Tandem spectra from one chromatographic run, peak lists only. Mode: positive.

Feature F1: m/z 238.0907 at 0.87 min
220.096 (rel. int. 100) / 185.189 (rel. int. 45) / 154.097 (rel. int. 50) / 152.071 (rel. int. 44) / 130.050 (rel. int. 45) / 84.044 (rel. int. 37) / 54.033 (rel. int. 29)

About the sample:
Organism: Paenibacillus peoriae
Acquired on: Q Exactive
Sample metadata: extract: methanol-water 1:1; time: 8 days; material: spent coffee grounds; treatment: inoculated with Paenibacillus; method: C18 positive mode Q Exactive
Project: Paenibacillus in spent coffee grounds
